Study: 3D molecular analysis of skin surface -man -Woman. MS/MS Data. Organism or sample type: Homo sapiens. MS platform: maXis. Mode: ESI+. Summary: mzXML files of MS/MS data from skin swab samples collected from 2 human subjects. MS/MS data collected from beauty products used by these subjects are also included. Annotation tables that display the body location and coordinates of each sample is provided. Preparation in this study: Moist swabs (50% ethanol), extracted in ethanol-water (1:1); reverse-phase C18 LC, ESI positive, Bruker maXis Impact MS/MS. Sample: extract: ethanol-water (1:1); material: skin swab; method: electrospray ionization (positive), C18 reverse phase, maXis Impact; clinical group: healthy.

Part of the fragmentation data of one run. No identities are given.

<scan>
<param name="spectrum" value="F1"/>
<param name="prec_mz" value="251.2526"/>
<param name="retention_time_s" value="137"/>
<masses>232.0806 158.0208 212.0055 213.2735 172.9946 230.2460 205.0522 115.9520 208.9657 211.9823 233.1141 164.9843 191.0312 209.9650 225.0045 148.9817 190.0205</masses>
<heights>100 93 91 90 88 78 76 72 72 69 69 67 67 57 53 52 50</heights>
</scan>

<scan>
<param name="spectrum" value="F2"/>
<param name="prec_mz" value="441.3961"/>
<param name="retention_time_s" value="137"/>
<masses>360.1094 263.0945 414.0943 237.1140 385.0985 348.0238 160.9987 228.9676 167.0727 177.0828 290.0661 405.2142 353.0231 393.3501 245.0725 268.0004 255.0019 204.0733 345.0937 233.1172 398.1794 323.2253 227.1377 379.0777</masses>
<heights>100 83 81 80 77 74 71 71 68 68 62 62 59 52 49 45 41 32 29 26 22 20 13 12</heights>
</scan>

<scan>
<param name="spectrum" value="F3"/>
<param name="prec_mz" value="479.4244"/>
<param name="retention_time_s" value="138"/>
<masses>227.0914 209.0802 311.1110 343.1338 153.0652 165.0636 281.1008 317.1178 263.1010 282.1034 311.1365 434.1560 191.0752 323.0572 179.0356 182.0769 133.0503 153.0483 154.0589 163.0583 167.0430 283.1069 386.0949 168.0733 197.0876 132.0335 312.1021 144.0445</masses>
<heights>100 95 55 48 41 41 41 40 38 38 38 37 36 36 35 35 34 33 33 33 33 32 32 31 31 30 30 30</heights>
</scan>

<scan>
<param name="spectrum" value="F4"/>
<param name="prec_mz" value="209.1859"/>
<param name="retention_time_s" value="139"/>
<masses>139.0450 189.1274 127.9659 160.0105 191.1000 116.9613 143.9920 193.0386 178.9651 192.0998 109.0682 117.0904 169.0576 167.0456 189.9958 119.0840 163.1112 163.9789 207.0946 168.9955 125.9817 149.0157 194.0490 190.9652 145.9277</masses>
<heights>100 95 93 93 93 89 89 89 88 88 84 79 79 75 73 71 71 68 68 64 61 57 55 48 43</heights>
</scan>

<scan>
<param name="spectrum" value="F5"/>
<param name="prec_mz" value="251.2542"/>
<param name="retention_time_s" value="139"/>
<masses>239.0882 216.0664 142.0479 134.0578 214.8310 154.9914 98.9751 146.0840 133.0529 169.9772 109.0953 215.0118 228.7479 232.2612</masses>
<heights>100 88 81 74 74 72 64 64 62 59 53 45 45 33</heights>
</scan>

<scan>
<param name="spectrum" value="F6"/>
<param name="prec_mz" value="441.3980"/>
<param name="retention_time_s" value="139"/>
<masses>187.0888 203.0634 130.1041 185.0099 130.9885 158.0883 258.8259 279.1036 171.1388 162.9892 321.7888 277.0265 414.3981 288.9455 347.0556 243.9524 384.1464 401.4818 439.1538 255.1068 365.3657 389.1231 369.0490</masses>
<heights>100 89 87 84 78 78 76 76 75 73 73 71 71 65 65 60 56 55 55 51 40 36 15</heights>
</scan>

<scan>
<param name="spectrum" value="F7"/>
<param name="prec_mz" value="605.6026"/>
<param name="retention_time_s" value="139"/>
<masses>386.0753 522.7358 557.5162 240.1262 453.0686 328.1557 591.9924 288.0769 224.0683 311.0822 517.1189 244.0985 310.9346 501.2517 255.0941 485.8730 487.5674 513.1132 571.6430 413.0503 501.9246 155.0310 296.9692 321.1466 337.1229 353.1952 297.1544 319.1884</masses>
<heights>100 100 98 96 96 89 89 83 80 80 80 78 78 78 76 74 74 74 74 72 72 69 67 67 63 63 61 61</heights>
</scan>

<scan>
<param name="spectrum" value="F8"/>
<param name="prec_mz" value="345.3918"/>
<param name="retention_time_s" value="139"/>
<masses>185.0791 153.0551 327.1974 312.1271 170.0525 328.1992 197.2245 215.0906 105.0660 194.0573 311.1346 132.9244 228.1314 242.2306 249.0445 125.0557 271.0252 312.2236 154.0688 155.1054 224.9866 127.0380 165.0508 235.0747 300.0667 329.2487 253.0041 282.2204</masses>
<heights>100 24 22 22 21 19 19 19 17 15 15 15 14 14 14 14 14 14 14 12 12 11 11 11 11 11 10 10</heights>
</scan>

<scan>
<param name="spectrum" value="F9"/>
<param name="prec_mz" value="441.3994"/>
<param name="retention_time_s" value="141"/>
<masses>281.1451 295.0657 279.0305 179.0343 291.0768 439.1788 312.9377 241.1532 241.0366 322.1923 211.0563 419.2934 436.1940 195.9746</masses>
<heights>100 100 98 82 80 80 65 63 53 49 45 33 31 29</heights>
</scan>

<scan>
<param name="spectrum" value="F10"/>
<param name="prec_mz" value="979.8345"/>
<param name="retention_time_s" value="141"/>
<masses>501.1598 501.2027 423.0789 872.6228 763.0146 358.1335 771.1156 504.7996 324.9662 498.7511 517.1822 475.1736 885.1758 654.1679 560.9606 427.7164 707.3198 755.1313 609.1664 832.2380 848.0754 976.1724 274.9044 648.7844 967.3334 397.3618 460.9635 573.0758</masses>
<heights>100 31 28 27 26 26 26 24 23 23 23 21 21 21 20 19 18 18 17 17 17 17 16 16 16 16 16 16</heights>
</scan>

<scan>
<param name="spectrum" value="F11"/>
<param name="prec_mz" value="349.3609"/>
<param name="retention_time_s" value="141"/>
<masses>153.0628 123.0467 237.0221 153.0234 186.0838 187.0855 293.1179 197.0959 208.8708 250.0755 182.7811 174.8287 268.0720 95.0246 185.0809 251.0992 330.2315 205.0181 125.0610 151.0435 211.0737 317.9880 154.0564 276.9338 172.9605 212.0779 275.0991 259.2262</masses>
<heights>100 94 89 87 84 74 74 73 68 68 66 64 64 63 63 61 58 56 55 55 55 55 53 52 50 45 42 34</heights>
</scan>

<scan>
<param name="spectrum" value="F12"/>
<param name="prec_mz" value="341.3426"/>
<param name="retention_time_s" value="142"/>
<masses>327.1968 225.0701 339.2524 189.0616 227.0836 289.1416 299.0162 181.0446 274.0867 339.1276 281.1583 301.9273 254.9542 279.1168 283.1102 282.2337 337.0497 262.9847 330.6980 184.0826</masses>
<heights>100 40 35 29 28 28 27 25 25 25 22 22 20 20 20 19 18 13 13 4</heights>
</scan>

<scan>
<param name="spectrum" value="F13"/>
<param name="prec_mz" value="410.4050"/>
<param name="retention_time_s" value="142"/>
<masses>399.2242 375.1324 349.9492 366.1837 348.8891 401.7488 278.1536 404.6935 358.1371 246.8668 352.2010 353.0268 335.0362 341.0249 408.1714 279.0703 303.8874 317.0270 353.2175 347.2594 284.0517 365.9857 255.0813 301.1326 175.2051 279.1002 386.1143 328.1736</masses>
<heights>100 86 81 78 77 77 72 72 69 66 64 64 63 63 61 59 59 58 58 56 53 53 52 52 50 47 44 42</heights>
</scan>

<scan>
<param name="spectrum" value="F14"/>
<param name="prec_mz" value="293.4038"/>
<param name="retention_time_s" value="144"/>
<masses>160.1384 267.0922 235.1509 110.0617 132.0403 161.1339 275.2343 119.0492 140.1052 273.2243 255.0463 240.8512 291.2227 218.8391</masses>
<heights>100 58 49 48 46 43 42 40 40 40 29 14 13 9</heights>
</scan>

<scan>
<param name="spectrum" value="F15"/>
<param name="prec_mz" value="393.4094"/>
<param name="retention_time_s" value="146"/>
<masses>311.1664 296.9933 277.0830 275.9940 344.0155 336.1155 266.0691 301.1225 150.0207 299.2919 231.0560 350.0909 356.1182 137.0906 144.8841 211.1374 216.0811 322.0996 182.0824 195.1066 321.2289 303.0655 297.8066 314.8028 205.0410 302.1109 167.0097 209.0867</masses>
<heights>100 86 81 80 76 74 73 67 64 64 63 61 60 59 59 59 59 59 56 56 56 54 53 53 51 51 50 50</heights>
</scan>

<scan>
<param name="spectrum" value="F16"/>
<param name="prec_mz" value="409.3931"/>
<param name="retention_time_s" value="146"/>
<masses>378.3345 209.0867 164.9972 304.9987 255.9498 227.0868 275.0927 189.0564 346.9446 263.0431 319.0998 407.2437 74.9590 181.0877 348.3953 263.1367 183.8966 404.3177</masses>
<heights>100 91 75 75 74 70 68 60 58 51 45 45 40 40 36 30 28 25</heights>
</scan>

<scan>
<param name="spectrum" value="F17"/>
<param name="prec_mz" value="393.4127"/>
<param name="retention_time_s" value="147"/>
<masses>375.2484 332.0240 138.0638 277.9979 391.2419 302.9242 391.1750 311.0787 279.1570 182.0771 225.0345 279.0872 391.1160 324.0345 133.0599 319.1815 289.9003 373.1660</masses>
<heights>100 89 72 72 72 66 66 62 60 57 55 49 49 43 34 34 30 26</heights>
</scan>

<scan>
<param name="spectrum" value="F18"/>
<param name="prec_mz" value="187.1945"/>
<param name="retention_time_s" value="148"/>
<masses>174.0720 95.0829 161.9697 106.0740 139.0756 144.9176 176.0491 123.0753 128.9945 109.0683 140.9899</masses>
<heights>100 84 77 75 75 69 66 62 59 56 44</heights>
</scan>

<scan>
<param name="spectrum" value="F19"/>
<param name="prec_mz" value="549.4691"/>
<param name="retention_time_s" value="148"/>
<masses>546.7071 507.0826 380.1868 501.1184 282.1504 353.1505 345.8078 296.1333 318.0237 389.1391 430.9738 439.3543 226.0925 332.1111 291.1212 478.1019 280.1086 417.2224 310.0758 507.9656 361.2320 519.5202 351.1529 529.5139 404.0817 267.1185 325.1100 523.4871</masses>
<heights>100 92 87 87 73 71 69 66 66 66 66 66 63 63 61 61 60 60 58 58 55 52 50 50 48 47 40 27</heights>
</scan>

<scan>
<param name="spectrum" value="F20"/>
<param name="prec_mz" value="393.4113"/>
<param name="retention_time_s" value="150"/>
<masses>233.9878 332.0714 229.0763 210.0922 221.0793 213.1547 301.1297 209.0725 307.1014 149.0159 261.1748 205.1295 229.1155 355.8632 157.0071 308.1449 231.0562 372.0716 391.8997 191.0122 116.9614 194.1075 325.0635 160.9812 250.9955 353.0909 317.9494 251.0806</masses>
<heights>100 100 93 91 91 88 86 81 81 79 77 74 68 68 67 67 65 65 65 63 60 60 60 58 58 58 56 54</heights>
</scan>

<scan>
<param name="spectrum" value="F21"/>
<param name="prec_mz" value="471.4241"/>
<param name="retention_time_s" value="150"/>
<masses>165.0919 459.9992 243.0792 350.0987 209.0811 410.1686 263.0465 379.1053 119.1449 158.9955 218.0513 195.0789 277.0965 469.1819 355.2291 422.9199 267.1154 283.1475 261.0623 414.2204 187.0074 348.9975 431.2386 469.3928 207.1435 225.0795 469.3281 396.1773</masses>
<heights>100 97 82 79 75 75 74 71 69 67 67 64 62 62 61 61 59 57 52 52 51 51 51 49 48 48 33 30</heights>
</scan>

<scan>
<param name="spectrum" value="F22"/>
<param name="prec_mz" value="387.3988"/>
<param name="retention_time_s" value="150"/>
<masses>207.1337 371.2233 372.2239 132.9613 145.0519 372.1407 272.0519 224.0329 161.1378 227.1590 189.1276 209.1473 351.0972 294.0553 371.2929 385.0952 123.0754 177.1069 249.1390 179.1357 211.0537 225.1392 278.0014 342.9131 84.8926 179.0346 225.0586 163.0555</masses>
<heights>100 86 71 52 47 45 42 40 37 34 34 33 33 32 31 31 28 28 28 28 28 28 27 26 25 25 25 25</heights>
</scan>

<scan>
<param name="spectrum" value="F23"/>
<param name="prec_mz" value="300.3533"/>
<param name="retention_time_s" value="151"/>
<masses>250.0318 253.0550 119.0885 281.1321 109.0996 298.1297 113.9321 288.1110 209.0696 142.9935 285.2877 229.1546 283.0571 253.9865 257.2477 123.0754 263.2337 298.1881 253.9421 263.7505</masses>
<heights>100 92 78 75 70 68 67 65 62 59 57 56 54 52 52 49 49 44 36 8</heights>
</scan>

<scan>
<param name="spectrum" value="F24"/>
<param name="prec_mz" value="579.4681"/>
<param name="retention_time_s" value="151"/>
<masses>476.0204 534.6456 247.0548 327.1296 427.1287 132.0726 496.0182 449.1262 474.9964 464.9115 212.0348 337.0284 577.8212 345.0351 351.0822 467.4548 504.4114 313.2163 491.0805 366.0815 397.4894 553.1561 134.9927 283.1140 565.3102 323.2365 228.9860 543.5205</masses>
<heights>100 88 86 82 82 80 80 78 75 72 66 65 65 63 63 60 60 58 58 57 52 52 51 51 51 48 46 43</heights>
</scan>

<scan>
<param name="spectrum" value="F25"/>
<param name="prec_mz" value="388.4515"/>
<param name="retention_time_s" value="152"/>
<masses>371.2246 386.1831 207.1368 209.1616 261.9953 359.0607 236.8936 386.0679 133.0875 177.1068 268.1635 262.0855 341.1319 154.1010 265.1061 373.2584 372.2289 189.1262 355.2027 183.0988 198.1143 373.1623 328.0154 300.1290 308.8507 372.7741 267.0925 283.0067</masses>
<heights>100 71 58 49 46 42 40 38 36 35 34 33 32 31 31 31 30 27 27 26 26 26 24 22 20 14 14 12</heights>
</scan>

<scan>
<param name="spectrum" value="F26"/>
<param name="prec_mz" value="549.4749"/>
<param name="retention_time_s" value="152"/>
<masses>126.0689 297.2335 405.0864 189.0537 296.8254 251.9862 247.9281 439.2042 521.1316 473.0770 194.0880 470.5745 235.0261 248.9128 134.0648 263.9992 248.9787 281.1353 247.9594 476.1505 435.1810 465.9243 467.1793 175.1184 455.0660 365.6779 500.1346 324.1528</masses>
<heights>100 97 97 95 90 86 81 79 79 74 72 70 68 65 63 63 61 61 60 58 53 53 53 51 49 47 47 46</heights>
</scan>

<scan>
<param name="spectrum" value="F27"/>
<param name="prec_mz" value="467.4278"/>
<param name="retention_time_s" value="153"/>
<masses>181.0474 465.1469 206.0965 365.0843 216.0840 311.0540 159.9325 337.1302 380.0430 316.7792 164.9716 342.1209 135.1127 209.9103 384.1035 418.8413 465.2499 240.8915 419.3749 295.9962</masses>
<heights>100 53 52 51 47 47 44 44 42 41 40 38 37 35 35 35 31 27 14 12</heights>
</scan>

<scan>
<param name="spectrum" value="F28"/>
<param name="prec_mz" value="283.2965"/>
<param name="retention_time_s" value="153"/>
<masses>281.1308 221.0598 223.7944 151.0777 197.0597 219.2161 139.1460 270.1121 251.0770 131.0090 201.1814 107.0557 236.0245 265.1339 242.0882 211.0939 281.0584 281.1651 280.1451 96.9938 181.0769 157.0992 144.0278 245.0383 265.2549 201.0037 107.0887</masses>
<heights>100 47 45 38 36 35 34 34 34 33 32 31 28 27 26 25 25 25 24 23 21 21 20 20 20 17 16</heights>
</scan>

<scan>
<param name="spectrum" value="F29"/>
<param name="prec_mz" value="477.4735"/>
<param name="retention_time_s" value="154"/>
<masses>267.0923 445.0950 325.1169 104.0751 384.8995 403.2500 403.0981 209.0808 339.2379 220.9903 410.1680 298.8650 326.1798 295.0658 430.2056 475.2864 452.9797 315.1205 333.1524 406.8782 458.2079 267.7789</masses>
<heights>100 86 84 79 79 79 75 73 73 71 70 68 66 62 61 52 48 46 46 43 39 11</heights>
</scan>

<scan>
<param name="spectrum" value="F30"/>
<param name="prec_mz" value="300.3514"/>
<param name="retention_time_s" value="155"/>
<masses>193.1382 194.1432 202.1082 263.1397 269.0470 137.0629 123.1149 219.0306 282.0266 193.0828 257.2469 239.2328 283.0634 119.0232 239.1313 250.0755 254.7764 171.1050 217.1324 240.2372 184.2231 281.2419 158.1334 258.2437 212.0519 138.8199 218.8834</masses>
<heights>100 91 91 89 89 84 81 81 81 79 79 74 72 68 68 68 68 67 67 65 61 58 56 54 53 42 40</heights>
</scan>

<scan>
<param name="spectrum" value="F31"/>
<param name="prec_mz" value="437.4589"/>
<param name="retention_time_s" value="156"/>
<masses>367.1138 137.0300 361.8752 401.1512 173.0811 177.0538 198.1815 357.2119 377.0894 123.0753 314.0725 222.2286 254.1291 319.0643 285.0624 377.0314 381.2390 136.0767 325.1566 305.0950 317.0451 97.0859 316.3334 351.1302 115.9564 229.1304 307.9492 335.9733</masses>
<heights>100 76 76 75 74 72 71 71 68 67 65 64 64 62 61 61 61 60 58 57 57 56 56 56 54 51 50 50</heights>
</scan>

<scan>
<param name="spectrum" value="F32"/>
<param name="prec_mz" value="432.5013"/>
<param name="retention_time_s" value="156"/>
<masses>415.2507 416.2620 357.0389 218.1217 341.9850 391.6671 322.0818 348.9304 107.0476 342.2721 295.1822 177.1227 318.0379 430.3009 430.1028 415.1968 346.7409 219.0042 263.8828</masses>
<heights>100 36 34 31 31 28 27 26 25 25 22 21 20 19 18 18 16 16 11</heights>
</scan>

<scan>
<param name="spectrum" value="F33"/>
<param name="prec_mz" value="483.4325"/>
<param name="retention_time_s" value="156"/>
<masses>137.0603 309.0256 162.0711 351.8281 306.0909 277.0731 222.0672 251.0679 254.9386 282.0869 331.0767 283.1005 287.1120 481.1480 315.9690 219.0680 250.0725 259.0919 195.0733 315.0854 392.8218 480.3016 303.0836 309.1130 481.2461 258.7237 151.0387 240.0740</masses>
<heights>100 97 88 88 86 85 81 78 78 70 68 66 66 66 64 63 63 61 56 56 56 56 53 53 53 51 49 49</heights>
</scan>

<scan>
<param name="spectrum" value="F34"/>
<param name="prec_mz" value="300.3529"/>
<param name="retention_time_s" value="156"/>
<masses>245.1150 185.0575 170.8423 280.2652 99.0782 257.2392 258.2598 188.9825 193.1604 263.1625 193.1326 188.0946 149.0571 240.2374 248.9693 263.1400 160.9887 292.1508 163.0681 247.1298 131.0478 159.0606 203.0316 158.0709 102.0853 259.0246 241.0430 227.1109</masses>
<heights>100 92 87 86 83 79 76 75 75 75 73 68 67 67 67 65 63 60 59 59 56 56 56 54 52 52 51 49</heights>
</scan>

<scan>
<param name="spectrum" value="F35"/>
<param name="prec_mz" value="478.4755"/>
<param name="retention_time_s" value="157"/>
<masses>223.1015 279.1262 194.0685 209.1184 448.1019 165.0867 250.0653 344.0930 225.1480 163.0605 259.0695 225.1809 377.1202 137.0624 150.0743 206.0750 260.0665 389.4414 107.9780 310.1144 323.0432 253.1119 399.0458 244.9388 451.1777 461.1519 249.1546 205.0638</masses>
<heights>100 90 88 88 85 83 81 81 78 76 76 75 73 71 71 71 71 71 69 69 69 68 68 66 66 66 63 58</heights>
</scan>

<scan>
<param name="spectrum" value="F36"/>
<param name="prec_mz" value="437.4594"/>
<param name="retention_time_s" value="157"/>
<masses>266.1084 217.0829 343.1233 344.0676 348.1841 174.0066 383.3402 419.2249 435.0984 260.8953 338.0960 124.0375 285.0358 421.2481 155.0164 333.1457 273.1855 337.0541 365.1838 399.2529 343.0128 287.0179 111.0326 351.1388 416.3210</masses>
<heights>100 87 86 86 86 79 76 73 71 70 70 63 63 63 62 59 54 54 54 54 51 46 41 41 32</heights>
</scan>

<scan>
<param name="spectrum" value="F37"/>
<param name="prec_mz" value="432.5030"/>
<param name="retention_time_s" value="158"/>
<masses>415.2510 389.3437 249.1517 281.0989 177.1387 110.0723 377.4298 200.1670 223.1642 416.2523 177.1096 287.2674 124.0841 209.0150 226.1496 327.0866 360.2346 429.1093 271.0323 371.1205 372.2330 305.0685 257.0496 334.0725 371.2202 301.0159 372.9282 417.7921</masses>
<heights>100 33 31 31 30 26 23 23 23 22 21 21 20 20 20 20 20 20 19 18 18 17 14 12 10 10 5 5</heights>
</scan>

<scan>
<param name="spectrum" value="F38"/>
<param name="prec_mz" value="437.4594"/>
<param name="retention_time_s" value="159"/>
<masses>355.0044 429.7897 343.1087 140.0655 317.1802 418.2722 214.8927 414.3706 128.8952 345.1019 226.8324 417.0726 289.1220 147.0454 279.1108 283.0506 401.2036 226.2244 420.0141 320.2387 389.2338 381.8885 206.1683 250.0854 265.1291 431.4372 435.2272 324.8557</masses>
<heights>100 91 90 85 85 85 83 83 78 78 74 72 71 69 69 69 69 67 66 64 62 60 57 57 57 57 57 55</heights>
</scan>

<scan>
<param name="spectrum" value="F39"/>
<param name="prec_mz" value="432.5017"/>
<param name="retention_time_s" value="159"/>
<masses>415.2551 417.2555 416.2535 165.2148 300.9918 189.0211 218.8985 304.1241 165.9522 246.1051 202.1256 217.0243 303.0852 133.0463 339.0663 195.7661 362.0498 383.3342 415.1284 232.0950 328.2068 309.1834 384.9198 133.0808 415.3243 234.7885 324.1926 92.1052</masses>
<heights>100 41 38 27 26 26 24 24 22 22 22 21 21 20 19 19 19 19 19 18 18 16 16 15 15 15 15 14</heights>
</scan>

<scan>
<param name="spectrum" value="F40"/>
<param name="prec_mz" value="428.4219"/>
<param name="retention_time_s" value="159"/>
<masses>104.1089 327.1982 184.0669 357.0769 367.1486 322.2108 245.1135 386.7255 252.1192 426.2264 205.0840 368.2093 403.3466 415.2601 298.9241 426.3357 265.8651 221.1357 186.2301 341.0661 189.8235 423.8004 186.8008 340.1187 337.0468</masses>
<heights>100 100 98 92 92 90 81 77 73 67 65 65 63 63 54 52 50 48 44 44 37 35 31 27 23</heights>
</scan>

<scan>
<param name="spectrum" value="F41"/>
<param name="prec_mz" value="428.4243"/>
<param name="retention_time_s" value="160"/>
<masses>244.2481 415.2471 426.4587 107.0476 150.9874 368.1785 227.1170 184.0560 191.0893 205.0839 154.1209 365.1570 124.9944 272.0913 327.2052 349.7265 305.0962 338.0446 234.0298 334.0360 409.0571 182.9616 296.0171 266.0726 411.3582 139.0382 198.0752 336.1814</masses>
<heights>100 87 76 74 72 69 66 63 60 60 59 59 57 56 56 56 54 54 53 53 53 50 49 46 41 28 28 19</heights>
</scan>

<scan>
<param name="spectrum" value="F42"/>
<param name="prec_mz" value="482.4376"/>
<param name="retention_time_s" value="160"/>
<masses>137.0569 421.1663 297.1136 316.1214 452.1741 315.1154 480.2670 239.2701 205.8825 467.1280 125.0211 296.1061 452.2353 265.0900 278.0910 327.1207 422.1714 464.1722 212.1101 161.0575 270.9634 327.0901 328.1237 451.1783 250.0601 281.1331 433.2243 450.7898</masses>
<heights>100 89 86 81 81 74 55 54 48 48 46 46 46 44 44 44 44 44 43 40 40 40 40 40 38 38 38 38</heights>
</scan>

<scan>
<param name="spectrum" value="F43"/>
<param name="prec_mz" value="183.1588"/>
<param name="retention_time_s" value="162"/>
<masses>141.9585 155.0688 110.0368 140.0444 144.0423 149.9452 181.0428 123.0454 137.0976 149.0960 125.0633 143.0291 97.9682 94.0323 125.0233 166.9557 143.9969 139.9711 139.0405 142.9601 170.0604 162.0559 159.9603</masses>
<heights>100 90 54 51 51 51 51 47 47 45 44 42 38 37 37 36 35 34 32 28 24 23 13</heights>
</scan>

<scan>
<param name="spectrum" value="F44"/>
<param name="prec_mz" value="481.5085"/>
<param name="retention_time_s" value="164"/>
<masses>412.1294 391.1241 228.0716 310.0305 446.2591 285.0928 123.0400 137.0586 281.0387 217.9808 328.6609 315.1138 240.0279 386.8426 107.8520 315.0820 437.0387 181.0449 429.0019 260.1821 271.0289 447.2222 195.0706 215.0880 222.0686 461.2974 295.1071 197.0739</masses>
<heights>100 98 92 89 85 84 77 77 77 76 76 74 71 71 68 66 66 61 61 60 56 56 55 55 55 55 53 52</heights>
</scan>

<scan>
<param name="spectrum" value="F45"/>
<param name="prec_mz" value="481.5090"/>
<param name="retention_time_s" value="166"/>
<masses>263.0625 433.1950 435.1769 276.1168 437.2453 104.1077 328.1235 465.1815 310.0899 424.9887 141.0443 205.0838 253.1087 184.0856 211.0767 307.1013 75.8956 181.0529 251.1278 353.1543 349.0493 204.0763 328.0875 167.0663 193.0553 267.1523 303.0836 358.1941</masses>
<heights>100 98 98 93 88 82 82 82 80 80 79 77 77 75 75 75 73 73 73 73 71 70 70 68 68 68 68 66</heights>
</scan>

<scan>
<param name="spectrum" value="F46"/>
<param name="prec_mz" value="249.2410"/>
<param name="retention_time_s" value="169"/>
<masses>187.0816 158.9603 132.0611 194.0714 121.0967 191.0589 116.0636 189.0920 157.0096 171.0922 214.0270 159.0858 177.0539 152.0627 189.0510 124.9677 176.0967 188.0810 219.1133 232.0705 129.0726 221.1151 191.1085 195.1039 113.0650</masses>
<heights>100 80 76 76 73 71 70 68 67 67 67 62 61 59 58 52 52 50 50 50 48 44 36 18 12</heights>
</scan>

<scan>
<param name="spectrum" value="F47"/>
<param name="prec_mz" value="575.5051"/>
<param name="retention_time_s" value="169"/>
<masses>417.1481 294.9909 567.9294 229.0432 294.1405 456.5488 85.8855 186.0535 456.2130 515.1260 428.1862 477.2671 484.9441 233.0810 395.1324 435.1355 502.9600 533.1283 503.1786 531.1362 160.9837 129.0669 279.1604 96.0048 431.8502 386.0914 546.2468 188.2421</masses>
<heights>100 85 66 65 65 65 57 57 57 57 54 54 54 53 51 51 51 50 45 45 43 42 42 41 41 39 39 38</heights>
</scan>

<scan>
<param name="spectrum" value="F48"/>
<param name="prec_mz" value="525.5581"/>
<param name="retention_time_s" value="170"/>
<masses>219.1011 181.0487 183.0529 227.1167 343.1118 423.3820 431.1017 449.1131 169.0628 151.0411 298.9923 421.2964 482.8777 340.1328 169.1093 461.3012 475.0870 522.3448 271.0941 333.1198 313.0928 156.0112 217.0298 220.1022 436.2357 475.3993 290.1340 312.1147</masses>
<heights>100 84 61 60 57 54 54 51 47 45 45 45 45 44 43 43 43 42 41 38 37 35 35 35 35 35 34 34</heights>
</scan>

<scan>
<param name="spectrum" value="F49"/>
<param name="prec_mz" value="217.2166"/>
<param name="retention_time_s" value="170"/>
<masses>173.0784 129.0561 183.1337 187.8108 130.0429 84.9585 198.0413 199.0956 137.0556 189.0891 188.0044 111.0408 127.0739 140.9072 174.9814 115.0646 146.0912 125.0410</masses>
<heights>100 79 78 73 64 63 59 56 55 52 49 40 40 36 27 23 12 7</heights>
</scan>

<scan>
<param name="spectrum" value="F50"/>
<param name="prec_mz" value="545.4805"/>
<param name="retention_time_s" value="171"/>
<masses>369.2288 260.1080 478.1191 202.9152 516.5129 348.0907 253.0548 409.6725 425.8996 451.1310 181.0448 285.0723 471.6712 543.2694 466.9339 384.1894 497.9873 526.5279 529.1611 250.9479 450.1975 374.1582 357.2041 543.0932 255.8765 448.1311 543.1766 220.0271</masses>
<heights>100 97 95 85 83 80 73 73 73 68 66 66 64 64 63 61 59 59 59 58 54 51 47 46 44 44 41 39</heights>
</scan>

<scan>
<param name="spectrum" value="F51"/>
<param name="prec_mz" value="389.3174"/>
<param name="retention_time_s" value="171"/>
<masses>192.0336 283.1271 211.1662 343.1238 387.1122 159.0781 309.1129 296.0647 333.1997 346.1296 347.1002 320.0245 380.7843 152.0822 178.0878 342.0768 207.1032 230.9652 308.0014 368.9077 387.2414 345.0828 363.8650 283.0970</masses>
<heights>100 100 92 92 90 88 86 82 82 80 80 72 72 70 70 70 66 66 66 62 60 56 30 22</heights>
</scan>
